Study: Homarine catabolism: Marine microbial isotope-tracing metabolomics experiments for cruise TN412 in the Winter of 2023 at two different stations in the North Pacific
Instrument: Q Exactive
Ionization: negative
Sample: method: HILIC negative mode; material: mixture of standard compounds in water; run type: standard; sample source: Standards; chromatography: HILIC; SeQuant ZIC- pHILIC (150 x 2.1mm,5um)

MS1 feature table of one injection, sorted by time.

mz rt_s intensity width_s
61.004 1448 7.6e4 18
174.030 1448 7.1e4 10
159.040 1448 7.0e4 6
174.041 1448 6.6e4 12
193.036 1448 5.3e4 12
151.070 1448 5.1e4 21
145.040 1448 4.8e4 9
120.019 1448 3.6e5 79
159.030 1448 1.3e5 32
112.022 1448 7.7e4 18
151.025 1448 7.4e4 32
174.974 1448 6.2e4 8
117.030 1448 5.7e4 25
204.052 1448 5.6e4 39
235.084 1449 6.4e4 50
178.025 1449 6.4e4 44
126.066 1449 5.4e4 26
210.052 1449 4.9e4 8
106.016 1450 8.9e4 23
164.057 1451 5.2e4 7
112.039 1452 2.4e5 47
223.083 1452 6.3e4 23
61.036 1453 7.0e4 18
100.039 1454 2.6e5 74
61.998 1455 1.1e5 14
106.016 1456 7.0e4 6
210.052 1456 6.9e4 18
114.985 1456 5.7e4 20
178.073 1457 5.8e4 31
197.068 1457 4.9e4 13
248.923 1458 5.8e4 8
256.911 1458 5.2e4 9
156.942 1459 3.6e5 36
213.074 1459 1.3e5 12
96.032 1459 1.0e5 71
64.018 1459 8.7e4 58
139.014 1460 1.6e5 61
102.055 1460 1.2e5 32
173.977 1460 5.9e4 19
198.956 1460 5.6e4 53
169.025 1460 4.8e4 52
61.017 1461 2.0e5 8
219.052 1462 5.7e4 69
159.040 1463 5.1e4 20
117.018 1465 1.8e5 71
80.013 1465 8.8e4 30
144.019 1465 7.8e4 21
124.003 1465 5.8e4 4
142.014 1466 6.4e4 16
265.910 1466 6.0e4 11
64.005 1466 6.0e4 16
79.029 1467 2.1e5 85
124.014 1467 1.4e5 80
61.004 1467 6.2e4 16
183.041 1467 5.9e4 65
61.017 1468 3.4e5 8
85.998 1469 7.7e4 35
109.023 1469 7.2e4 55
87.019 1470 1.9e5 34
90.018 1470 1.2e5 17
107.011 1470 6.1e4 16
104.034 1470 6.1e4 25
80.000 1470 5.5e4 29
165.049 1470 5.2e4 56
120.027 1471 5.8e4 30
134.981 1472 1.9e5 22
112.014 1472 9.0e4 75
192.052 1472 5.0e4 29
76.990 1473 5.1e5 11
124.003 1473 7.4e4 7
128.009 1473 5.5e4 10
114.985 1473 4.8e4 6
80.964 1473 5.1e5 116
171.138 1473 6.6e4 23
157.025 1473 5.5e4 27
61.988 1473 5.3e4 11
112.003 1474 2.3e5 51
127.014 1474 2.0e5 67
213.074 1474 1.3e5 11
106.016 1474 8.3e4 4
198.052 1474 7.7e4 12
163.025 1474 7.1e4 32
89.980 1474 5.8e4 33
248.079 1474 5.1e4 13
115.014 1475 2.2e5 85
104.024 1475 1.9e5 76
128.034 1475 1.7e5 62
116.034 1475 1.6e5 76
73.040 1475 5.7e4 22
67.001 1475 5.6e4 13
167.065 1475 5.2e4 14
61.027 1476 6.9e4 8
132.029 1476 5.8e4 33
71.024 1476 5.5e4 45
64.018 1477 7.0e4 13
111.055 1478 4.2e5 68
124.003 1478 6.6e4 21
68.024 1478 5.9e4 13
164.057 1478 5.4e4 22
124.022 1478 4.9e4 21
72.008 1479 3.9e5 83
67.029 1479 3.7e5 95
84.027 1479 2.1e5 87
115.050 1479 1.5e5 63
93.019 1479 7.7e4 38
131.045 1479 7.2e4 9
136.039 1479 5.1e4 36
151.070 1479 4.9e4 13
94.029 1480 4.6e5 83
100.003 1480 4.2e5 68
84.008 1480 4.1e5 61
127.050 1480 4.1e5 84
121.051 1480 3.6e5 4
126.030 1480 3.3e5 79
112.039 1480 2.4e5 27
85.998 1480 6.8e4 24
174.041 1480 6.2e4 38
216.052 1480 5.8e4 18
75.019 1480 5.7e4 33
80.964 1481 4.5e5 24
106.016 1481 5.9e4 10
205.159 1481 5.8e4 21
161.083 1481 5.6e4 44
165.066 1481 4.8e4 30
246.100 1482 6.0e4 33
176.065 1482 5.7e4 51
76.969 1482 5.1e4 16
120.032 1483 4.8e4 9
154.061 1484 2.9e5 84
102.019 1484 2.6e5 74
128.034 1484 1.7e5 16
61.017 1485 3.0e5 7
192.041 1485 8.8e4 65
114.038 1485 5.5e4 38
123.067 1485 5.3e4 16
110.024 1486 4.3e5 84
129.030 1486 2.6e5 82
61.036 1486 6.0e4 42
179.046 1486 6.0e4 45
153.049 1486 5.8e4 50
167.065 1486 5.0e4 5
142.025 1487 7.2e4 27
131.045 1488 8.1e4 16
255.233 1488 6.2e4 9
121.059 1489 5.2e4 6
80.000 1490 5.7e4 16
125.054 1490 5.3e4 30
112.003 1491 2.0e5 16
151.014 1491 6.9e4 69
106.016 1491 6.6e4 13
108.008 1492 6.9e4 47
112.003 1495 2.1e5 5
118.004 1495 5.8e4 5
178.073 1496 5.6e4 34
109.003 1497 1.4e5 74
